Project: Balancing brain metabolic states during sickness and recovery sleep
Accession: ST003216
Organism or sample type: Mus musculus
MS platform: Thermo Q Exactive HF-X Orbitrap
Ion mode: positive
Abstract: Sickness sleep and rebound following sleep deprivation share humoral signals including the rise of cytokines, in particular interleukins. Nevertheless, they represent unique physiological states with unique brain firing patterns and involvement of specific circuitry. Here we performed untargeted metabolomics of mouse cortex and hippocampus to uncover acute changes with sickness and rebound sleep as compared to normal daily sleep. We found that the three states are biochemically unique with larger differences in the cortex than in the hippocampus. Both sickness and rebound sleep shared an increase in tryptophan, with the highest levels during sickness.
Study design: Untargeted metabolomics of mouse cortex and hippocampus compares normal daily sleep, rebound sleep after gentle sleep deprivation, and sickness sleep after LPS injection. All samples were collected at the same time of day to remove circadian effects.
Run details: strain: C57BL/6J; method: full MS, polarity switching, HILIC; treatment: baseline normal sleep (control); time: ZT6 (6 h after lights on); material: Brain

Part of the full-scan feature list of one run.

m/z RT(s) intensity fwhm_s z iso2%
109.0760 1337 2.4e5 6 - -
149.0821 1337 2.3e5 3 - -
115.0865 1337 1.4e5 7 - -
123.0664 1337 1.4e5 6 - -
85.0759 1338 1.1e6 3 - -
84.0807 1338 1.2e5 7 - -
128.1086 1341 1.5e5 18 - -
85.0760 1345 1.1e6 5 - -
228.2684 1348 1.2e5 33 - -
194.0845 1352 2.2e6 7 - -
194.0844 1361 2.3e6 5 - -
104.0705 1362 3.1e6 31 - -
130.1590 1366 1.8e6 95 - -
194.0844 1381 2.5e6 14 - -
200.2371 1389 1.8e5 39 - -
194.0845 1395 2.8e6 17 - -
130.1590 1398 2.1e6 24 - -
85.0760 1398 2.0e6 5 - -
212.0890 1399 1.4e5 45 - -
194.0845 1406 2.9e6 8 - -
130.1590 1408 2.0e6 8 - -
85.0760 1408 1.4e6 5 - -
98.0713 1408 1.4e6 5 - -
112.0869 1408 8.5e5 5 - -
140.0818 1408 6.4e5 5 - -
110.0713 1408 5.3e5 5 - -
137.0822 1408 5.0e5 5 - -
122.0713 1408 4.8e5 5 - -
97.0761 1408 4.5e5 5 - -
179.0927 1408 3.4e5 9 - -
123.0665 1408 3.3e5 7 - -
136.0869 1408 3.2e5 6 - -
163.0978 1408 2.2e5 6 - -
167.0927 1408 1.6e5 13 - -
170.0923 1408 1.6e5 8 - -
115.0865 1408 1.2e5 14 - -
132.1018 1409 1.4e6 52 - -
212.1207 1409 1.2e5 40 - -
165.0770 1415 1.8e5 17 - -
73.0760 1422 7.0e5 5 - -
140.0818 1422 5.6e5 5 - -
137.0821 1422 2.8e5 6 - -
128.0818 1422 2.3e5 8 - -
179.0927 1422 2.2e5 8 - -
156.0767 1422 1.7e5 8 - -
154.0974 1422 1.6e5 8 - -
170.0923 1422 1.5e5 6 - -
85.0760 1435 3.4e5 5 - -
132.1019 1446 1.5e6 39 - -
83.0603 1447 2.2e6 13 1 -
98.0712 1447 2.0e6 5 - -
99.0552 1447 1.1e6 5 - -
103.0865 1447 1.1e6 9 - -
110.0712 1447 1.0e6 5 - -
112.0868 1447 8.0e5 7 - -
126.1025 1447 7.8e5 7 - -
140.0818 1447 5.9e5 5 - -
97.0760 1447 5.3e5 5 - -
122.0712 1447 4.4e5 5 - -
137.0821 1447 3.5e5 6 - -
76.0392 1447 3.5e5 6 - -
136.0869 1447 3.1e5 5 - -
87.0553 1447 2.9e5 7 - -
163.0978 1447 2.9e5 7 - -
115.0865 1447 2.6e5 6 - -
111.0916 1447 2.5e5 14 - -
101.0345 1447 2.0e5 5 - -
130.0974 1447 1.9e5 6 - -
149.0822 1447 1.7e5 7 - -
84.0808 1447 1.4e5 10 - -
217.1069 1448 2.2e6 26 - -
130.1590 1453 2.5e6 46 - -
98.0712 1455 2.7e6 5 - -
73.0760 1455 1.7e6 5 - -
140.0818 1455 1.4e6 5 - -
112.0869 1455 1.2e6 5 - -
84.0556 1455 1.1e6 5 - -
137.0821 1455 8.0e5 6 - -
110.0712 1455 5.5e5 5 - -
97.0760 1455 5.5e5 5 - -
122.0712 1455 5.3e5 5 - -
156.0767 1455 4.9e5 9 - -
152.0818 1455 4.8e5 6 - -
154.0974 1455 4.7e5 9 - -
117.0658 1455 4.5e5 6 - -
126.0661 1455 4.5e5 5 - -
136.0868 1455 3.8e5 5 - -
167.0927 1455 3.8e5 6 - -
102.0662 1455 3.7e5 5 - -
138.0662 1455 3.3e5 5 - -
87.0553 1455 3.2e5 5 - -
125.0821 1455 2.7e5 9 - -
163.0978 1455 2.6e5 5 - -
143.0815 1455 2.4e5 6 - -
206.1030 1455 2.0e5 5 - -
100.0393 1455 2.0e5 7 - -
141.0658 1455 1.9e5 5 - -
176.0923 1455 1.7e5 5 - -
232.1184 1455 1.7e5 6 - -
202.1080 1455 1.5e5 3 - -
184.1081 1455 1.4e5 6 - -
177.1127 1455 1.2e5 6 - -
212.0900 1456 1.8e5 7 - -
130.1590 1460 2.4e6 5 - -
132.1018 1464 1.3e6 5 - -
98.0712 1464 7.7e5 5 - -
85.0760 1464 5.2e5 5 - -
110.0712 1464 5.1e5 5 - -
103.0866 1464 2.1e5 7 - -
130.1590 1469 2.4e6 11 - -
85.0759 1476 4.0e5 5 - -
98.0712 1487 8.9e5 5 - -
85.0760 1487 4.9e5 5 - -
212.0984 1488 3.5e5 5 - -
85.0760 1494 1.1e6 5 - -
212.0891 1494 2.0e5 95 - -
128.0818 1495 1.2e5 29 - -
85.0760 1499 8.8e5 5 - -
132.1018 1502 1.5e6 42 - -
98.0712 1505 1.3e6 5 - -
85.0760 1505 1.1e6 5 - -
112.0869 1505 7.7e5 8 - -
110.0713 1505 5.3e5 5 - -
122.0712 1505 4.9e5 5 - -
97.0760 1505 4.1e5 8 - -
103.0866 1505 3.3e5 8 - -
111.0916 1505 1.9e5 11 - -
115.0865 1505 1.6e5 5 - -
124.0969 1506 1.3e6 6 - -
137.0821 1508 2.9e5 14 - -
123.0664 1508 2.7e5 8 - -
149.0822 1508 1.6e5 10 - -
154.0974 1508 1.3e5 17 - -
124.0969 1511 1.3e6 6 - -
212.0894 1515 2.2e5 60 - -
98.0712 1524 1.2e6 14 - -
140.0817 1524 6.3e5 7 - -
122.0712 1524 4.9e5 8 - -
137.0821 1524 4.9e5 5 - -
123.0664 1524 3.4e5 11 - -
179.0926 1524 3.3e5 6 - -
136.0869 1524 3.2e5 15 - -
125.0821 1524 2.8e5 10 - -
126.0661 1524 2.5e5 10 - -
165.0770 1524 2.4e5 6 - -
152.0818 1524 2.4e5 8 - -
138.0662 1524 2.4e5 9 - -
193.1084 1524 1.8e5 18 - -
164.0931 1524 1.8e5 7 - -
156.0767 1524 1.7e5 5 - -
170.0923 1524 1.7e5 7 - -
117.0658 1524 1.6e5 22 - -
175.0978 1524 1.6e5 10 - -
148.0868 1524 1.5e5 10 - -
191.0926 1524 1.5e5 8 - -
141.0658 1524 1.3e5 22 - -
181.1083 1524 1.3e5 18 - -
135.1015 1525 2.7e6 33 - -
83.0603 1525 1.8e6 76 - -
112.0869 1525 1.1e6 7 - -
103.0865 1525 7.7e5 5 - -
110.0712 1525 6.7e5 7 - -
151.0978 1525 5.5e5 5 - -
97.0760 1525 4.9e5 7 - -
84.0556 1525 4.6e5 15 - -
111.0916 1525 2.8e5 18 - -
128.0818 1525 2.7e5 6 - -
163.0977 1525 2.5e5 8 - -
115.0865 1525 2.3e5 8 - -
101.0345 1525 2.2e5 16 - -
149.0822 1525 2.1e5 22 - -
142.0974 1525 2.1e5 5 - -
139.0977 1525 1.9e5 5 - -
154.0974 1525 1.9e5 6 - -
167.0927 1525 1.5e5 14 - -
178.1087 1525 1.3e5 15 - -
155.0927 1525 1.3e5 25 - -
115.0501 1525 1.2e5 17 - -
138.1026 1527 2.4e5 10 - -
84.0807 1531 1.5e5 7 - -
136.0215 1532 1.1e6 63 - -
135.1015 1534 2.8e6 11 - -
132.1019 1534 1.5e6 10 - -
212.0893 1545 2.3e5 32 - -
85.0760 1547 1.6e6 6 - -
103.0865 1547 5.1e5 6 - -
76.0392 1547 2.0e5 8 - -
